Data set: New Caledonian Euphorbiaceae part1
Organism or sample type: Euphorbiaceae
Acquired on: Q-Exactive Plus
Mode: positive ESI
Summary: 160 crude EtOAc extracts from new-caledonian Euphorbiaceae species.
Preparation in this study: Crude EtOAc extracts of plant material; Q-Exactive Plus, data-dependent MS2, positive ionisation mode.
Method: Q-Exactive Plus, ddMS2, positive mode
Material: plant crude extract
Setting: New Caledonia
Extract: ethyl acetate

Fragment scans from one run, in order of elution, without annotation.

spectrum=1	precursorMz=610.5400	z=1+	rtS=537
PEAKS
mz=81.0703; intensity=100
mz=93.0702; intensity=43
mz=95.0859; intensity=95
mz=107.0858; intensity=59
mz=109.1014; intensity=75
mz=119.0856; intensity=46
mz=121.1012; intensity=61
mz=133.1012; intensity=37
mz=135.1169; intensity=41
mz=311.2943; intensity=46
$$$$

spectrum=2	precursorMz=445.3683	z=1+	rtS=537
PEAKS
mz=57.0706; intensity=52
mz=69.0704; intensity=79
mz=71.0861; intensity=39
mz=81.0703; intensity=47
mz=83.0859; intensity=61
mz=95.0858; intensity=50
mz=97.1014; intensity=42
mz=107.0856; intensity=26
mz=139.0751; intensity=100
mz=165.0907; intensity=29
$$$$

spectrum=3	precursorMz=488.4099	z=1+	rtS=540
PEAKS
mz=57.0706; intensity=15
mz=71.0862; intensity=12
mz=81.0704; intensity=5
mz=85.1016; intensity=7
mz=149.0963; intensity=8
mz=165.0910; intensity=100
mz=166.0944; intensity=7
mz=177.0911; intensity=15
mz=191.1068; intensity=6
mz=205.1222; intensity=4
$$$$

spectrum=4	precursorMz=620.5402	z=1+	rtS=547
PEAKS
mz=69.0704; intensity=45
mz=81.0703; intensity=100
mz=93.0702; intensity=74
mz=95.0858; intensity=62
mz=105.0701; intensity=38
mz=107.0856; intensity=79
mz=109.1015; intensity=41
mz=110.0966; intensity=51
mz=119.0856; intensity=43
mz=121.1012; intensity=46
$$$$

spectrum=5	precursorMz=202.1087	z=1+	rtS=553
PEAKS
mz=79.0296; intensity=5
mz=120.0558; intensity=18
mz=121.0634; intensity=5
mz=134.0713; intensity=4
mz=145.1012; intensity=4
mz=159.1164; intensity=6
mz=161.0821; intensity=100
mz=162.0869; intensity=5
mz=179.0930; intensity=7
mz=202.1094; intensity=12
$$$$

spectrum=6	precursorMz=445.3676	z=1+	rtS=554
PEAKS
mz=55.0548; intensity=35
mz=57.0705; intensity=64
mz=69.0704; intensity=88
mz=71.0860; intensity=48
mz=81.0703; intensity=53
mz=83.0859; intensity=64
mz=95.0858; intensity=49
mz=97.1014; intensity=50
mz=139.0751; intensity=100
mz=165.0907; intensity=49
$$$$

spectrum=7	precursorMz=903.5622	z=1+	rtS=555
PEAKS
mz=493.2609; intensity=16
mz=503.2435; intensity=63
mz=504.2466; intensity=15
mz=521.2541; intensity=35
mz=537.2495; intensity=88
mz=538.2562; intensity=100
mz=539.2594; intensity=17
mz=547.2336; intensity=22
mz=565.2434; intensity=64
mz=566.2476; intensity=16
$$$$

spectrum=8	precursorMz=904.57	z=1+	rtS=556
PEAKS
mz=503.2440; intensity=53
mz=504.2476; intensity=30
mz=521.2544; intensity=30
mz=522.2592; intensity=16
mz=537.2496; intensity=73
mz=538.2554; intensity=100
mz=539.2599; intensity=41
mz=547.2339; intensity=16
mz=565.2440; intensity=48
mz=566.2471; intensity=30
$$$$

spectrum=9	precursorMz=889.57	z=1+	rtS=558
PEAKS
mz=486.2384; intensity=24
mz=504.2470; intensity=32
mz=516.2472; intensity=36
mz=531.2391; intensity=55
mz=532.2422; intensity=100
mz=533.2457; intensity=32
mz=550.2526; intensity=25
mz=559.2332; intensity=26
mz=560.2368; intensity=54
mz=592.2632; intensity=35
$$$$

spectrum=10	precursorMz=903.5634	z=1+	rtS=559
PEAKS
mz=493.2618; intensity=17
mz=503.2438; intensity=70
mz=504.2471; intensity=15
mz=521.2544; intensity=38
mz=537.2495; intensity=88
mz=538.2565; intensity=100
mz=539.2599; intensity=17
mz=547.2338; intensity=23
mz=565.2440; intensity=69
mz=566.2479; intensity=18
$$$$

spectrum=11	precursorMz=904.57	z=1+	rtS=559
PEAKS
mz=503.2444; intensity=52
mz=504.2477; intensity=31
mz=521.2554; intensity=30
mz=522.2591; intensity=16
mz=537.2502; intensity=67
mz=538.2563; intensity=100
mz=539.2605; intensity=43
mz=547.2340; intensity=16
mz=565.2447; intensity=48
mz=566.2481; intensity=31
$$$$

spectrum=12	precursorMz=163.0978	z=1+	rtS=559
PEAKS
mz=54.0346; intensity=87
mz=81.0453; intensity=57
mz=95.0607; intensity=11
mz=107.0856; intensity=7
mz=121.0637; intensity=6
mz=122.0715; intensity=100
mz=135.0808; intensity=9
mz=135.1043; intensity=6
mz=136.0869; intensity=53
mz=163.0980; intensity=75
$$$$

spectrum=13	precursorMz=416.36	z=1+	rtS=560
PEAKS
mz=57.0706; intensity=7
mz=71.0861; intensity=5
mz=149.0963; intensity=4
mz=150.0676; intensity=22
mz=151.0754; intensity=100
mz=152.0788; intensity=10
mz=177.0910; intensity=17
mz=191.1066; intensity=25
mz=205.1222; intensity=6
mz=416.3650; intensity=6
$$$$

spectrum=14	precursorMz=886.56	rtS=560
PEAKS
mz=485.2337; intensity=22
mz=503.2444; intensity=40
mz=515.2444; intensity=32
mz=521.2606; intensity=12
mz=531.2394; intensity=100
mz=547.2337; intensity=17
mz=549.2499; intensity=26
mz=559.2339; intensity=54
mz=591.2603; intensity=34
mz=609.2706; intensity=13
$$$$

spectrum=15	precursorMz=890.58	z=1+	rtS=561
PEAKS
mz=504.2491; intensity=35
mz=505.2527; intensity=29
mz=516.2491; intensity=39
mz=517.2524; intensity=31
mz=531.2409; intensity=35
mz=532.2443; intensity=100
mz=533.2474; intensity=97
mz=560.2389; intensity=52
mz=561.2419; intensity=55
mz=593.2681; intensity=32
$$$$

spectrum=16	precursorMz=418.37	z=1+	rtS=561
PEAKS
mz=69.0706; intensity=4
mz=150.0679; intensity=26
mz=151.0758; intensity=100
mz=152.0790; intensity=51
mz=153.0820; intensity=7
mz=177.0914; intensity=4
mz=178.0946; intensity=5
mz=191.1069; intensity=17
mz=192.1103; intensity=16
mz=418.3737; intensity=5
$$$$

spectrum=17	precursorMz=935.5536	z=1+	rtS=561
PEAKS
mz=491.2039; intensity=45
mz=492.2142; intensity=23
mz=493.2256; intensity=28
mz=503.2406; intensity=25
mz=519.2435; intensity=56
mz=551.2275; intensity=35
mz=563.2335; intensity=24
mz=565.2466; intensity=100
mz=566.2507; intensity=21
mz=623.2521; intensity=41
$$$$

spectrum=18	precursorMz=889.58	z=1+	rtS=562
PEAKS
mz=486.2397; intensity=24
mz=504.2479; intensity=33
mz=516.2476; intensity=33
mz=531.2394; intensity=56
mz=532.2426; intensity=100
mz=533.2458; intensity=32
mz=550.2532; intensity=28
mz=559.2343; intensity=27
mz=560.2374; intensity=55
mz=592.2634; intensity=34
$$$$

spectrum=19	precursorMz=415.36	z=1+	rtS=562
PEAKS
mz=57.0707; intensity=7
mz=71.0863; intensity=6
mz=135.0811; intensity=3
mz=149.0962; intensity=4
mz=150.0677; intensity=12
mz=151.0756; intensity=100
mz=152.0808; intensity=4
mz=177.0913; intensity=23
mz=191.1069; intensity=25
mz=205.1228; intensity=8
$$$$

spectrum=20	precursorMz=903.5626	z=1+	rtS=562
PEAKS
mz=493.2640; intensity=15
mz=503.2454; intensity=68
mz=504.2497; intensity=16
mz=521.2560; intensity=40
mz=537.2510; intensity=80
mz=538.2580; intensity=100
mz=539.2625; intensity=16
mz=547.2347; intensity=26
mz=565.2452; intensity=71
mz=566.2491; intensity=18
$$$$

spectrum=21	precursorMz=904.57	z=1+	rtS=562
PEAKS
mz=503.2436; intensity=55
mz=504.2468; intensity=34
mz=521.2543; intensity=33
mz=522.2586; intensity=18
mz=537.2494; intensity=70
mz=538.2555; intensity=100
mz=539.2596; intensity=44
mz=547.2338; intensity=20
mz=565.2433; intensity=52
mz=566.2473; intensity=36
$$$$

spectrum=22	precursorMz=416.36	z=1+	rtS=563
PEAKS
mz=57.0707; intensity=4
mz=71.0864; intensity=3
mz=150.0679; intensity=24
mz=151.0757; intensity=100
mz=152.0804; intensity=9
mz=177.0914; intensity=12
mz=191.1069; intensity=25
mz=192.1103; intensity=3
mz=205.1225; intensity=4
mz=416.3656; intensity=8
$$$$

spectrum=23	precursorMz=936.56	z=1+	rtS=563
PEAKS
mz=491.2037; intensity=45
mz=492.2138; intensity=45
mz=493.2246; intensity=38
mz=503.2521; intensity=32
mz=519.2408; intensity=65
mz=520.2479; intensity=30
mz=551.2332; intensity=36
mz=564.2355; intensity=33
mz=565.2458; intensity=100
mz=566.2509; intensity=48
$$$$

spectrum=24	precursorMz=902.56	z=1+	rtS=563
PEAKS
mz=465.2295; intensity=15
mz=493.2654; intensity=17
mz=503.2460; intensity=86
mz=519.2409; intensity=17
mz=521.2570; intensity=45
mz=537.2512; intensity=93
mz=538.2587; intensity=97
mz=547.2350; intensity=31
mz=565.2456; intensity=100
mz=607.2562; intensity=18
$$$$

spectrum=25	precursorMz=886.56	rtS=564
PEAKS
mz=475.2114; intensity=10
mz=485.2348; intensity=23
mz=503.2456; intensity=35
mz=515.2455; intensity=32
mz=521.2604; intensity=11
mz=531.2405; intensity=100
mz=549.2509; intensity=23
mz=559.2351; intensity=53
mz=591.2614; intensity=33
mz=609.2717; intensity=13
$$$$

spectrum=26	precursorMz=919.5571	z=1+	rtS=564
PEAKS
mz=503.2486; intensity=35
mz=536.2402; intensity=37
mz=547.2342; intensity=60
mz=551.2692; intensity=48
mz=552.2719; intensity=100
mz=553.2770; intensity=49
mz=563.2280; intensity=50
mz=607.2515; intensity=35
mz=613.2639; intensity=42
mz=641.2603; intensity=51
$$$$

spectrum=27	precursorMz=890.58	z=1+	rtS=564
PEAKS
mz=504.2497; intensity=35
mz=516.2490; intensity=32
mz=517.2528; intensity=31
mz=531.2413; intensity=34
mz=532.2445; intensity=100
mz=533.2473; intensity=92
mz=560.2394; intensity=48
mz=561.2423; intensity=53
mz=592.2656; intensity=30
mz=593.2684; intensity=33
$$$$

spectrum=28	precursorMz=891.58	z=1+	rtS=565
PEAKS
mz=505.2528; intensity=30
mz=516.2488; intensity=27
mz=517.2522; intensity=31
mz=532.2444; intensity=65
mz=533.2476; intensity=100
mz=534.2504; intensity=63
mz=560.2391; intensity=32
mz=561.2422; intensity=50
mz=562.2457; intensity=38
mz=593.2687; intensity=29
$$$$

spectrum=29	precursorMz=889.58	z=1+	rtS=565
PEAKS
mz=486.2395; intensity=25
mz=504.2486; intensity=32
mz=516.2484; intensity=35
mz=531.2399; intensity=54
mz=532.2432; intensity=100
mz=533.2464; intensity=31
mz=550.2537; intensity=28
mz=559.2345; intensity=27
mz=560.2379; intensity=53
mz=592.2642; intensity=33
$$$$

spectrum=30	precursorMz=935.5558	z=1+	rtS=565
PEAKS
mz=491.2030; intensity=39
mz=493.2241; intensity=28
mz=501.2304; intensity=24
mz=503.2401; intensity=25
mz=519.2416; intensity=52
mz=537.2172; intensity=22
mz=563.2284; intensity=22
mz=565.2458; intensity=100
mz=566.2510; intensity=21
mz=623.2516; intensity=39
$$$$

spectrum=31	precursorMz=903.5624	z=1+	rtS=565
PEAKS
mz=503.2461; intensity=73
mz=504.2510; intensity=18
mz=519.2407; intensity=16
mz=521.2571; intensity=37
mz=537.2516; intensity=78
mz=538.2585; intensity=100
mz=547.2347; intensity=31
mz=565.2460; intensity=78
mz=566.2491; intensity=22
mz=607.2560; intensity=22
$$$$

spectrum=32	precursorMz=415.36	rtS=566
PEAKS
mz=57.0707; intensity=7
mz=71.0862; intensity=4
mz=95.0861; intensity=3
mz=149.0964; intensity=4
mz=150.0679; intensity=18
mz=151.0757; intensity=100
mz=152.0834; intensity=5
mz=177.0914; intensity=18
mz=191.1070; intensity=25
mz=205.1228; intensity=7
$$$$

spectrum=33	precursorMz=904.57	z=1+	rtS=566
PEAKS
mz=503.2456; intensity=56
mz=504.2501; intensity=31
mz=521.2567; intensity=30
mz=537.2516; intensity=64
mz=538.2575; intensity=100
mz=539.2616; intensity=36
mz=547.2349; intensity=27
mz=565.2455; intensity=57
mz=566.2494; intensity=40
mz=607.2550; intensity=21
$$$$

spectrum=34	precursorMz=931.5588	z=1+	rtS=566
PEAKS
mz=501.2309; intensity=24
mz=503.2492; intensity=27
mz=519.2444; intensity=18
mz=531.2415; intensity=26
mz=547.2354; intensity=100
mz=548.2378; intensity=21
mz=557.2185; intensity=20
mz=575.2298; intensity=48
mz=607.2563; intensity=38
mz=635.2502; intensity=33
$$$$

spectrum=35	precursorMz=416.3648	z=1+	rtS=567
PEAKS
mz=57.0706; intensity=4
mz=71.0862; intensity=3
mz=150.0677; intensity=27
mz=151.0755; intensity=100
mz=152.0807; intensity=8
mz=163.0757; intensity=3
mz=177.0912; intensity=10
mz=191.1068; intensity=24
mz=205.1225; intensity=4
mz=416.3652; intensity=7
$$$$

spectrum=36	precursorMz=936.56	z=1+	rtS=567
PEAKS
mz=491.2038; intensity=41
mz=492.2112; intensity=39
mz=493.2220; intensity=33
mz=503.2523; intensity=33
mz=519.2410; intensity=54
mz=551.2291; intensity=31
mz=564.2329; intensity=29
mz=565.2451; intensity=100
mz=566.2476; intensity=54
mz=623.2540; intensity=32
$$$$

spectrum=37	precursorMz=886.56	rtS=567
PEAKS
mz=475.2105; intensity=10
mz=485.2338; intensity=23
mz=503.2445; intensity=32
mz=515.2446; intensity=31
mz=521.2596; intensity=11
mz=531.2394; intensity=100
mz=549.2498; intensity=24
mz=559.2341; intensity=52
mz=591.2603; intensity=34
mz=609.2706; intensity=13
$$$$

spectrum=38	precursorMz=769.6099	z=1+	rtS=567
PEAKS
mz=81.0706; intensity=8
mz=93.0704; intensity=9
mz=95.0860; intensity=9
mz=107.0859; intensity=9
mz=109.1016; intensity=10
mz=121.1012; intensity=8
mz=177.0889; intensity=9
mz=313.2137; intensity=8
mz=381.2773; intensity=10
mz=769.6084; intensity=100
$$$$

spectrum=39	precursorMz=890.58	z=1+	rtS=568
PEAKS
mz=504.2477; intensity=35
mz=516.2474; intensity=35
mz=517.2506; intensity=31
mz=531.2394; intensity=34
mz=532.2426; intensity=100
mz=533.2456; intensity=92
mz=560.2371; intensity=52
mz=561.2404; intensity=55
mz=592.2632; intensity=32
mz=593.2665; intensity=33
$$$$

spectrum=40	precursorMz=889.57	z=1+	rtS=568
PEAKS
mz=486.2388; intensity=26
mz=504.2478; intensity=33
mz=516.2476; intensity=35
mz=531.2393; intensity=57
mz=532.2425; intensity=100
mz=533.2454; intensity=35
mz=550.2532; intensity=30
mz=559.2340; intensity=29
mz=560.2372; intensity=57
mz=592.2635; intensity=32
$$$$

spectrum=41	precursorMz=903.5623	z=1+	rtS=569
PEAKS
mz=503.2453; intensity=85
mz=504.2536; intensity=17
mz=519.2397; intensity=28
mz=521.2563; intensity=34
mz=537.2512; intensity=81
mz=538.2574; intensity=100
mz=547.2338; intensity=46
mz=565.2452; intensity=89
mz=566.2479; intensity=30
mz=607.2561; intensity=32
$$$$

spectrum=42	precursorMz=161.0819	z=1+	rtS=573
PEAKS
mz=68.0501; intensity=16
mz=79.0296; intensity=25
mz=80.0372; intensity=13
mz=93.0450; intensity=29
mz=105.0699; intensity=14
mz=119.0854; intensity=11
mz=120.0557; intensity=71
mz=121.0637; intensity=59
mz=134.0712; intensity=20
mz=161.0822; intensity=100
$$$$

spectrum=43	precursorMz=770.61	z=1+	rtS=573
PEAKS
mz=81.0704; intensity=6
mz=108.0545; intensity=9
mz=175.1094; intensity=9
mz=243.1718; intensity=9
mz=245.1499; intensity=23
mz=313.2137; intensity=20
mz=330.4030; intensity=6
mz=533.3935; intensity=11
mz=601.4563; intensity=8
mz=770.6127; intensity=100
$$$$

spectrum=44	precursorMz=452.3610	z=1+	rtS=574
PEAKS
mz=95.0856; intensity=10
mz=138.9570; intensity=8
mz=172.8181; intensity=8
mz=186.0649; intensity=85
mz=187.0368; intensity=50
mz=227.2807; intensity=8
mz=342.7594; intensity=10
mz=452.3622; intensity=100
$$$$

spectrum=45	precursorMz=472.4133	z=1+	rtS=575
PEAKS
mz=57.0705; intensity=17
mz=69.0704; intensity=18
mz=71.0861; intensity=14
mz=83.0859; intensity=12
mz=149.0959; intensity=23
mz=152.1069; intensity=12
mz=164.1068; intensity=59
mz=165.0908; intensity=95
mz=194.1174; intensity=100
mz=206.1173; intensity=96
$$$$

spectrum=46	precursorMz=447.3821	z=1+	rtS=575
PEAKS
mz=57.0705; intensity=20
mz=63.8950; intensity=11
mz=69.0704; intensity=14
mz=71.0861; intensity=16
mz=135.0804; intensity=20
mz=163.0751; intensity=15
mz=163.1117; intensity=12
mz=165.0908; intensity=100
mz=177.0908; intensity=12
mz=205.1222; intensity=11
$$$$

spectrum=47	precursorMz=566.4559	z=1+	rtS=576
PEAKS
mz=81.0703; intensity=11
mz=95.0857; intensity=10
mz=107.0855; intensity=10
mz=121.1013; intensity=14
mz=190.1586; intensity=20
mz=204.1744; intensity=100
mz=272.2366; intensity=15
mz=534.4305; intensity=22
mz=548.4456; intensity=22
mz=566.4561; intensity=37
$$$$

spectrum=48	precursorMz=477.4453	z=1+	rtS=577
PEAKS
mz=69.0704; intensity=35
mz=81.0703; intensity=100
mz=95.0858; intensity=93
mz=107.0857; intensity=40
mz=109.1013; intensity=64
mz=121.1012; intensity=50
mz=123.1168; intensity=38
mz=135.1168; intensity=37
mz=149.1324; intensity=46
mz=161.1322; intensity=30
$$$$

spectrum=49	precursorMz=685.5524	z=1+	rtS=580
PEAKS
mz=81.0705; intensity=4
mz=93.0702; intensity=3
mz=95.0858; intensity=4
mz=108.0550; intensity=5
mz=109.1013; intensity=3
mz=161.1333; intensity=3
mz=201.1251; intensity=4
mz=297.2132; intensity=3
mz=475.9048; intensity=3
mz=685.5531; intensity=100
$$$$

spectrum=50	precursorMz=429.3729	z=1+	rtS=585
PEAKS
mz=57.0706; intensity=19
mz=71.0861; intensity=15
mz=85.1016; intensity=8
mz=95.0860; intensity=6
mz=149.0960; intensity=12
mz=163.1116; intensity=16
mz=165.0909; intensity=100
mz=177.0909; intensity=12
mz=191.1065; intensity=14
mz=205.1222; intensity=12
$$$$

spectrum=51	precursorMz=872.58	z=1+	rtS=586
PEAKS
mz=459.2180; intensity=10
mz=460.2232; intensity=10
mz=461.2325; intensity=5
mz=533.2556; intensity=87
mz=534.2589; intensity=51
mz=535.2630; intensity=7
mz=592.2689; intensity=26
mz=593.2762; intensity=100
mz=594.2798; intensity=53
mz=595.2852; intensity=6
$$$$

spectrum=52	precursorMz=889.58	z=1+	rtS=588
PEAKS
mz=503.2446; intensity=51
mz=504.2485; intensity=77
mz=531.2397; intensity=57
mz=532.2432; intensity=99
mz=549.2487; intensity=68
mz=550.2539; intensity=100
mz=560.2379; intensity=62
mz=592.2645; intensity=62
mz=609.2699; intensity=48
mz=610.2740; intensity=88
$$$$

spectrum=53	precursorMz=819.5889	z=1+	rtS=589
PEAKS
mz=74.0969; intensity=2
mz=81.0703; intensity=5
mz=93.0703; intensity=2
mz=109.1010; intensity=2
mz=187.0364; intensity=52
mz=188.0397; intensity=2
mz=637.5248; intensity=2
mz=655.5420; intensity=100
mz=656.5461; intensity=27
mz=819.5848; intensity=7
$$$$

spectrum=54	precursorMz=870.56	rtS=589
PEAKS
mz=459.2172; intensity=13
mz=460.2241; intensity=6
mz=461.2320; intensity=3
mz=492.2522; intensity=4
mz=519.2384; intensity=7
mz=531.2393; intensity=3
mz=532.2458; intensity=4
mz=533.2546; intensity=100
mz=592.2676; intensity=34
mz=593.2755; intensity=100
$$$$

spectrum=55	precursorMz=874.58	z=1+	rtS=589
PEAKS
mz=460.2213; intensity=12
mz=461.2257; intensity=14
mz=533.2546; intensity=29
mz=534.2577; intensity=86
mz=535.2609; intensity=84
mz=536.2642; intensity=19
mz=593.2729; intensity=40
mz=594.2776; intensity=100
mz=595.2814; intensity=96
mz=596.2849; intensity=25
$$$$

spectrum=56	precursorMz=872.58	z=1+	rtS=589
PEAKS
mz=459.2174; intensity=12
mz=460.2226; intensity=10
mz=461.2306; intensity=6
mz=533.2546; intensity=94
mz=534.2579; intensity=53
mz=535.2607; intensity=7
mz=592.2679; intensity=29
mz=593.2750; intensity=100
mz=594.2786; intensity=56
mz=595.2822; intensity=7
$$$$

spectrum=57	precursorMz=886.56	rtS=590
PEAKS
mz=475.2115; intensity=32
mz=503.2446; intensity=82
mz=515.2446; intensity=31
mz=521.2593; intensity=38
mz=531.2391; intensity=97
mz=548.2406; intensity=29
mz=549.2496; intensity=100
mz=559.2338; intensity=60
mz=591.2600; intensity=69
mz=609.2703; intensity=92
$$$$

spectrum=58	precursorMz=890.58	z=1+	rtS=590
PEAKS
mz=504.2476; intensity=80
mz=505.2519; intensity=62
mz=532.2422; intensity=89
mz=533.2452; intensity=82
mz=550.2521; intensity=100
mz=551.2566; intensity=94
mz=592.2628; intensity=55
mz=593.2663; intensity=58
mz=610.2728; intensity=70
mz=611.2759; intensity=78
$$$$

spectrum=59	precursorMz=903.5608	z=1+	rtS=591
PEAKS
mz=459.2180; intensity=43
mz=519.2409; intensity=93
mz=531.2393; intensity=63
mz=533.2580; intensity=44
mz=537.2535; intensity=72
mz=547.2347; intensity=45
mz=565.2444; intensity=100
mz=592.2697; intensity=65
mz=597.2707; intensity=56
mz=625.2656; intensity=54
$$$$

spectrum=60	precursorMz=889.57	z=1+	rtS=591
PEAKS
mz=503.2436; intensity=54
mz=504.2476; intensity=78
mz=531.2392; intensity=54
mz=532.2421; intensity=97
mz=549.2481; intensity=68
mz=550.2531; intensity=100
mz=551.2580; intensity=52
mz=560.2372; intensity=63
mz=592.2634; intensity=67
mz=610.2734; intensity=88
$$$$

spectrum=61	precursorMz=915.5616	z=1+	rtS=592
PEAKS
mz=531.2392; intensity=79
mz=532.2434; intensity=20
mz=549.2499; intensity=100
mz=577.2443; intensity=94
mz=578.2475; intensity=19
mz=591.2596; intensity=55
mz=592.2662; intensity=21
mz=608.2624; intensity=41
mz=609.2703; intensity=79
mz=637.2643; intensity=36
$$$$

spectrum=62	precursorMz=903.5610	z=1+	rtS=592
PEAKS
mz=460.2227; intensity=60
mz=519.2405; intensity=94
mz=520.2453; intensity=70
mz=531.2400; intensity=91
mz=533.2557; intensity=76
mz=537.2527; intensity=75
mz=565.2445; intensity=97
mz=566.2491; intensity=66
mz=592.2680; intensity=100
mz=597.2704; intensity=75
$$$$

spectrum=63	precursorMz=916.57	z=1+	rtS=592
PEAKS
mz=531.2391; intensity=69
mz=532.2430; intensity=43
mz=549.2496; intensity=100
mz=550.2531; intensity=54
mz=577.2444; intensity=86
mz=578.2479; intensity=50
mz=591.2595; intensity=44
mz=608.2619; intensity=34
mz=609.2695; intensity=82
mz=610.2739; intensity=42
$$$$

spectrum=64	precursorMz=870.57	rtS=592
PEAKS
mz=459.2174; intensity=15
mz=460.2244; intensity=6
mz=461.2328; intensity=3
mz=492.2520; intensity=4
mz=519.2385; intensity=8
mz=531.2390; intensity=4
mz=532.2457; intensity=4
mz=533.2548; intensity=100
mz=592.2679; intensity=35
mz=593.2756; intensity=98
$$$$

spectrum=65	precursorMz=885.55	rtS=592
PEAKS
mz=475.2092; intensity=20
mz=501.2300; intensity=18
mz=503.2461; intensity=48
mz=535.2291; intensity=13
mz=547.2341; intensity=100
mz=548.2388; intensity=23
mz=549.2500; intensity=38
mz=579.2625; intensity=19
mz=607.2549; intensity=35
mz=608.2621; intensity=30
$$$$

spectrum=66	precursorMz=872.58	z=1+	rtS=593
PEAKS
mz=459.2180; intensity=11
mz=460.2231; intensity=10
mz=461.2303; intensity=6
mz=492.2513; intensity=4
mz=533.2549; intensity=91
mz=534.2579; intensity=46
mz=592.2680; intensity=27
mz=593.2751; intensity=100
mz=594.2787; intensity=51
mz=595.2825; intensity=7
$$$$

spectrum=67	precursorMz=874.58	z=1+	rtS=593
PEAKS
mz=460.2212; intensity=12
mz=461.2267; intensity=14
mz=533.2541; intensity=30
mz=534.2578; intensity=86
mz=535.2610; intensity=83
mz=536.2640; intensity=19
mz=593.2731; intensity=39
mz=594.2779; intensity=100
mz=595.2815; intensity=96
mz=596.2842; intensity=24
$$$$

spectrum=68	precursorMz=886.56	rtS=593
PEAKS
mz=475.2119; intensity=33
mz=503.2454; intensity=85
mz=515.2451; intensity=32
mz=521.2595; intensity=43
mz=531.2397; intensity=99
mz=548.2414; intensity=31
mz=549.2502; intensity=100
mz=559.2345; intensity=58
mz=591.2608; intensity=65
mz=609.2709; intensity=89
$$$$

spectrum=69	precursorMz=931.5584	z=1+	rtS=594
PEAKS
mz=503.2481; intensity=35
mz=519.2422; intensity=31
mz=537.2522; intensity=41
mz=547.2347; intensity=100
mz=548.2390; intensity=26
mz=565.2462; intensity=42
mz=575.2289; intensity=37
mz=593.2407; intensity=32
mz=607.2547; intensity=53
mz=625.2652; intensity=36
$$$$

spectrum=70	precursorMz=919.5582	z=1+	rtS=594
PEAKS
mz=475.2136; intensity=37
mz=535.2347; intensity=49
mz=547.2346; intensity=54
mz=548.2431; intensity=26
mz=549.2510; intensity=69
mz=575.2297; intensity=26
mz=579.2650; intensity=24
mz=607.2559; intensity=68
mz=608.2630; intensity=100
mz=609.2675; intensity=26
$$$$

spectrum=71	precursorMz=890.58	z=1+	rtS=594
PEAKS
mz=504.2481; intensity=80
mz=505.2520; intensity=67
mz=532.2426; intensity=83
mz=533.2463; intensity=83
mz=550.2527; intensity=100
mz=551.2571; intensity=95
mz=561.2413; intensity=53
mz=593.2667; intensity=64
mz=610.2739; intensity=73
mz=611.2771; intensity=82
$$$$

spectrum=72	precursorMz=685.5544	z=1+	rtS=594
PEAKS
mz=81.0703; intensity=6
mz=95.0862; intensity=4
mz=121.1012; intensity=3
mz=125.0573; intensity=14
mz=245.1516; intensity=95
mz=246.1551; intensity=6
mz=327.2303; intensity=6
mz=614.9849; intensity=4
mz=615.0773; intensity=4
mz=685.5538; intensity=100
$$$$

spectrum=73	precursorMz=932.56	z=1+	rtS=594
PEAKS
mz=503.2517; intensity=35
mz=537.2523; intensity=43
mz=547.2346; intensity=100
mz=548.2388; intensity=62
mz=565.2458; intensity=54
mz=566.2496; intensity=37
mz=575.2297; intensity=38
mz=593.2403; intensity=35
mz=607.2548; intensity=61
mz=608.2576; intensity=36
$$$$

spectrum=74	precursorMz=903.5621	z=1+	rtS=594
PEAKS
mz=459.2187; intensity=46
mz=519.2408; intensity=100
mz=531.2400; intensity=56
mz=533.2576; intensity=63
mz=537.2526; intensity=57
mz=547.2347; intensity=39
mz=565.2448; intensity=76
mz=592.2689; intensity=64
mz=597.2710; intensity=50
mz=625.2663; intensity=42
$$$$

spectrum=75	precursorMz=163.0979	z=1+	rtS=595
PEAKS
mz=54.0346; intensity=82
mz=80.0376; intensity=7
mz=81.0453; intensity=59
mz=95.0608; intensity=13
mz=97.0764; intensity=6
mz=107.0858; intensity=7
mz=121.0643; intensity=7
mz=122.0716; intensity=100
mz=136.0871; intensity=62
mz=163.0980; intensity=95
$$$$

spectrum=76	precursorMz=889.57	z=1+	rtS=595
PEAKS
mz=503.2441; intensity=52
mz=504.2489; intensity=74
mz=531.2399; intensity=57
mz=532.2430; intensity=87
mz=549.2485; intensity=64
mz=550.2538; intensity=100
mz=551.2583; intensity=48
mz=560.2375; intensity=58
mz=592.2642; intensity=61
mz=610.2740; intensity=79
$$$$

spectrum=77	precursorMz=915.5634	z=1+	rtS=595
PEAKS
mz=531.2401; intensity=60
mz=532.2432; intensity=17
mz=549.2504; intensity=100
mz=550.2535; intensity=21
mz=577.2452; intensity=91
mz=578.2488; intensity=21
mz=591.2607; intensity=37
mz=608.2640; intensity=34
mz=609.2706; intensity=74
mz=637.2661; intensity=35
$$$$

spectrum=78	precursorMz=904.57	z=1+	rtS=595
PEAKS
mz=519.2418; intensity=100
mz=520.2462; intensity=67
mz=531.2402; intensity=97
mz=533.2578; intensity=81
mz=537.2534; intensity=81
mz=565.2435; intensity=83
mz=566.2482; intensity=62
mz=592.2688; intensity=98
mz=593.2622; intensity=69
mz=597.2715; intensity=80
$$$$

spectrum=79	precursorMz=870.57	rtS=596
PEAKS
mz=459.2176; intensity=14
mz=460.2247; intensity=6
mz=461.2323; intensity=3
mz=492.2526; intensity=4
mz=519.2388; intensity=7
mz=531.2397; intensity=4
mz=532.2463; intensity=4
mz=533.2549; intensity=100
mz=592.2682; intensity=35
mz=593.2759; intensity=97
$$$$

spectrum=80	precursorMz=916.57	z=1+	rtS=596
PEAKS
mz=531.2392; intensity=55
mz=532.2431; intensity=31
mz=549.2498; intensity=100
mz=550.2531; intensity=50
mz=577.2443; intensity=87
mz=578.2476; intensity=47
mz=591.2601; intensity=33
mz=608.2626; intensity=34
mz=609.2697; intensity=84
mz=610.2733; intensity=38
$$$$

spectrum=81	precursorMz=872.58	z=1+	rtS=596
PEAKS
mz=459.2174; intensity=11
mz=460.2234; intensity=9
mz=461.2316; intensity=6
mz=533.2554; intensity=92
mz=534.2582; intensity=48
mz=535.2624; intensity=5
mz=592.2687; intensity=28
mz=593.2758; intensity=100
mz=594.2795; intensity=54
mz=595.2812; intensity=6
$$$$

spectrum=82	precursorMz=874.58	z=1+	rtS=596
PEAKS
mz=460.2218; intensity=13
mz=461.2259; intensity=14
mz=533.2552; intensity=29
mz=534.2582; intensity=86
mz=535.2614; intensity=82
mz=536.2643; intensity=20
mz=593.2737; intensity=40
mz=594.2783; intensity=100
mz=595.2821; intensity=97
mz=596.2849; intensity=26
$$$$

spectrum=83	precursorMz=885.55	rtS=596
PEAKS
mz=475.2087; intensity=16
mz=501.2302; intensity=18
mz=503.2463; intensity=44
mz=535.2292; intensity=11
mz=547.2346; intensity=100
mz=548.2398; intensity=23
mz=549.2501; intensity=31
mz=579.2637; intensity=17
mz=607.2557; intensity=36
mz=608.2631; intensity=27
$$$$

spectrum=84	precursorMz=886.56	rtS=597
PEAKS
mz=475.2120; intensity=32
mz=503.2452; intensity=86
mz=515.2454; intensity=30
mz=521.2599; intensity=39
mz=531.2397; intensity=95
mz=548.2411; intensity=31
mz=549.2503; intensity=100
mz=559.2344; intensity=59
mz=591.2607; intensity=66
mz=609.2711; intensity=87
$$$$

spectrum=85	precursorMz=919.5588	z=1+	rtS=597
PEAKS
mz=475.2114; intensity=35
mz=519.2441; intensity=23
mz=535.2357; intensity=45
mz=547.2344; intensity=52
mz=548.2413; intensity=30
mz=549.2518; intensity=79
mz=579.2639; intensity=27
mz=581.2403; intensity=32
mz=607.2553; intensity=62
mz=608.2628; intensity=100
$$$$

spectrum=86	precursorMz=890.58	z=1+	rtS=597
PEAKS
mz=504.2478; intensity=77
mz=505.2522; intensity=70
mz=532.2427; intensity=84
mz=533.2462; intensity=86
mz=550.2529; intensity=100
mz=551.2570; intensity=95
mz=561.2405; intensity=51
mz=593.2673; intensity=65
mz=610.2734; intensity=76
mz=611.2767; intensity=85
$$$$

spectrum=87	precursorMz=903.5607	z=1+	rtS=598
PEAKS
mz=459.2168; intensity=38
mz=519.2400; intensity=95
mz=531.2394; intensity=66
mz=533.2579; intensity=49
mz=537.2527; intensity=64
mz=547.2345; intensity=47
mz=565.2433; intensity=100
mz=592.2685; intensity=60
mz=597.2706; intensity=51
mz=625.2645; intensity=44
$$$$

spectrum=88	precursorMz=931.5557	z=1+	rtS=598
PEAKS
mz=503.2471; intensity=30
mz=519.2397; intensity=35
mz=537.2502; intensity=32
mz=547.2333; intensity=100
mz=565.2438; intensity=45
mz=575.2291; intensity=39
mz=593.2371; intensity=34
mz=607.2544; intensity=59
mz=625.2641; intensity=42
mz=635.2483; intensity=29
$$$$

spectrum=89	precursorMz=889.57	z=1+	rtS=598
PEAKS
mz=503.2441; intensity=55
mz=504.2485; intensity=75
mz=531.2393; intensity=51
mz=532.2427; intensity=95
mz=549.2487; intensity=62
mz=550.2535; intensity=100
mz=551.2580; intensity=42
mz=560.2374; intensity=56
mz=592.2638; intensity=59
mz=610.2740; intensity=81
$$$$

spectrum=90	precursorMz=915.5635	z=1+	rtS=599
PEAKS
mz=531.2401; intensity=41
mz=549.2503; intensity=98
mz=550.2529; intensity=21
mz=577.2452; intensity=100
mz=578.2467; intensity=21
mz=591.2595; intensity=27
mz=608.2635; intensity=36
mz=609.2709; intensity=79
mz=610.2734; intensity=16
mz=637.2654; intensity=32
$$$$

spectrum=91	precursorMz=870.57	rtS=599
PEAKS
mz=459.2180; intensity=14
mz=460.2252; intensity=6
mz=461.2335; intensity=3
mz=492.2526; intensity=4
mz=519.2391; intensity=7
mz=531.2402; intensity=3
mz=532.2463; intensity=4
mz=533.2552; intensity=100
mz=592.2686; intensity=34
mz=593.2762; intensity=100
$$$$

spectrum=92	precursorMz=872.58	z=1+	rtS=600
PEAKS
mz=459.2179; intensity=12
mz=460.2233; intensity=10
mz=461.2311; intensity=6
mz=533.2554; intensity=89
mz=534.2587; intensity=55
mz=535.2610; intensity=6
mz=592.2686; intensity=28
mz=593.2759; intensity=100
mz=594.2794; intensity=60
mz=595.2828; intensity=7
$$$$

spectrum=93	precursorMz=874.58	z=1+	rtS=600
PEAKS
mz=460.2213; intensity=12
mz=461.2266; intensity=14
mz=533.2554; intensity=31
mz=534.2584; intensity=89
mz=535.2617; intensity=81
mz=536.2646; intensity=19
mz=593.2738; intensity=40
mz=594.2784; intensity=100
mz=595.2823; intensity=95
mz=596.2850; intensity=24
$$$$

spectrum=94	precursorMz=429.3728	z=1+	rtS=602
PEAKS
mz=57.0705; intensity=17
mz=71.0861; intensity=13
mz=85.1016; intensity=8
mz=149.0960; intensity=11
mz=163.1116; intensity=15
mz=164.0831; intensity=6
mz=165.0909; intensity=100
mz=177.0908; intensity=13
mz=191.1065; intensity=12
mz=205.1222; intensity=13
$$$$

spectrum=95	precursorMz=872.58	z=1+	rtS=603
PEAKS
mz=459.2179; intensity=11
mz=460.2227; intensity=11
mz=520.2448; intensity=4
mz=533.2548; intensity=87
mz=534.2577; intensity=52
mz=535.2617; intensity=7
mz=592.2679; intensity=23
mz=593.2750; intensity=100
mz=594.2789; intensity=57
mz=595.2812; intensity=6
$$$$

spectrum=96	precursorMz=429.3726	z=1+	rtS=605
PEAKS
mz=57.0705; intensity=19
mz=71.0861; intensity=16
mz=85.1016; intensity=8
mz=149.0960; intensity=10
mz=163.1115; intensity=14
mz=164.0831; intensity=8
mz=165.0908; intensity=100
mz=177.0908; intensity=13
mz=191.1065; intensity=14
mz=205.1222; intensity=14
$$$$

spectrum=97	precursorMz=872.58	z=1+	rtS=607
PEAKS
mz=459.2161; intensity=11
mz=460.2219; intensity=9
mz=461.2298; intensity=6
mz=533.2538; intensity=93
mz=534.2567; intensity=52
mz=535.2596; intensity=6
mz=592.2672; intensity=25
mz=593.2742; intensity=100
mz=594.2778; intensity=56
mz=595.2809; intensity=5
$$$$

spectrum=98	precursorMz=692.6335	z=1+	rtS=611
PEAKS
mz=69.0704; intensity=41
mz=81.0703; intensity=97
mz=93.0702; intensity=57
mz=95.0858; intensity=100
mz=107.0858; intensity=65
mz=109.1014; intensity=63
mz=119.0855; intensity=37
mz=121.1012; intensity=67
mz=147.1163; intensity=31
mz=149.1326; intensity=29
$$$$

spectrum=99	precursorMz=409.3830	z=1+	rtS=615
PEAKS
mz=69.0705; intensity=21
mz=81.0704; intensity=60
mz=95.0859; intensity=100
mz=107.0857; intensity=22
mz=109.1014; intensity=54
mz=121.1012; intensity=33
mz=123.1168; intensity=34
mz=135.1168; intensity=30
mz=137.1324; intensity=64
mz=149.1324; intensity=29
$$$$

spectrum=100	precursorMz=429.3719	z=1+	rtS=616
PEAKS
mz=57.0706; intensity=18
mz=71.0861; intensity=15
mz=85.1016; intensity=8
mz=95.0858; intensity=7
mz=149.0959; intensity=11
mz=163.1116; intensity=17
mz=165.0909; intensity=100
mz=177.0909; intensity=14
mz=191.1066; intensity=13
mz=205.1221; intensity=14
$$$$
